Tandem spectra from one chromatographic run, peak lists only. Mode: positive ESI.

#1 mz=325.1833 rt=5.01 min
              Ion m/z    relative abundance
              98.0599                   100
              99.0632                     6
             125.0470                    13
             140.0701                     8
             156.0645                     4
             248.1633                     6
             265.1669                    20
             325.1832                    11

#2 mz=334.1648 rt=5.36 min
              Ion m/z    relative abundance
             163.0725                   100
             164.0719                    11
             165.0879                    15
             177.0880                    10
             182.0809                     9
             195.0984                    12
             225.1090                    58
             239.1246                    12
             301.1611                    13
             319.1659                    14

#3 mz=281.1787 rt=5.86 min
              Ion m/z    relative abundance
              70.0656                     8
              93.0696                     5
             105.0697                     6
             112.0864                     7
             119.0858                     6
             121.1008                    15
             161.1323                     5
             175.1187                    11
             272.1745                     9
             281.1792                   100

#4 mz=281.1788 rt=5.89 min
              Ion m/z    relative abundance
              70.0651                     9
              93.0699                     6
             105.0698                     7
             112.0877                     6
             116.0709                     5
             119.0849                     5
             121.1010                    11
             175.1188                    11
             272.1734                     9
             281.1790                   100

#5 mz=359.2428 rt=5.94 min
              Ion m/z    relative abundance
             114.1025                    13
             285.1596                    21
             302.0749                    13
             309.1826                    14
             326.2094                    24
             329.1861                    22
             330.1927                    13
             341.2332                    28
             357.1667                    15
             359.2431                   100

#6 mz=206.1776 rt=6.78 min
              Ion m/z    relative abundance
              84.0808                    21
             184.1495                    20
             198.1661                   100
             206.1786                    38

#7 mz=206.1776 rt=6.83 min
              Ion m/z    relative abundance
             134.5944                     6
             168.6245                     6
             183.6499                    24
             197.6643                   100
             198.1661                    26
             206.1778                    12

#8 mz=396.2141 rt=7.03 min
              Ion m/z    relative abundance
             140.1069                    17
             186.1123                   100
             187.1156                    10

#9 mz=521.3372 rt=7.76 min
              Ion m/z    relative abundance
              96.0448                     5
             232.1694                   100
             233.1727                    15
             244.1695                    39
             245.1731                     6
             290.1749                    92
             291.1786                    18

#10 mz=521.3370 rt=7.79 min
              Ion m/z    relative abundance
              96.0446                     7
             232.1692                   100
             233.1730                    15
             244.1692                    43
             245.1730                     7
             290.1748                    98
             291.1784                    18

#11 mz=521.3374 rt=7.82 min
              Ion m/z    relative abundance
              96.0445                     5
             232.1693                   100
             233.1734                    16
             244.1697                    38
             245.1724                     6
             290.1749                    94
             291.1785                    18
             518.3319                     5
             519.3245                     8
             521.3367                     7

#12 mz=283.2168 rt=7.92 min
              Ion m/z    relative abundance
             147.0919                    19
             148.0983                     4
             197.1192                     7
             200.1295                     5
             240.1384                     8
             242.1537                    18
             268.1931                     6
             283.2169                   100

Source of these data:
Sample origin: Dysidea (sponge)
Preparation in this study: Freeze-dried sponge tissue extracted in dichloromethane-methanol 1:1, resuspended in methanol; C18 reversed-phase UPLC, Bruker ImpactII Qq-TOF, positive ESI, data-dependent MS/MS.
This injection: setting: Solomon Islands; material: frozen sponge tissue; extract: dichloromethane-methanol (1:1); method: C18 reversed phase, positive ESI, Bruker ImpactII Qq-TOF
Dataset: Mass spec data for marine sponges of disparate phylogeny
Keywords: Marine sponge, Natural products
Accession: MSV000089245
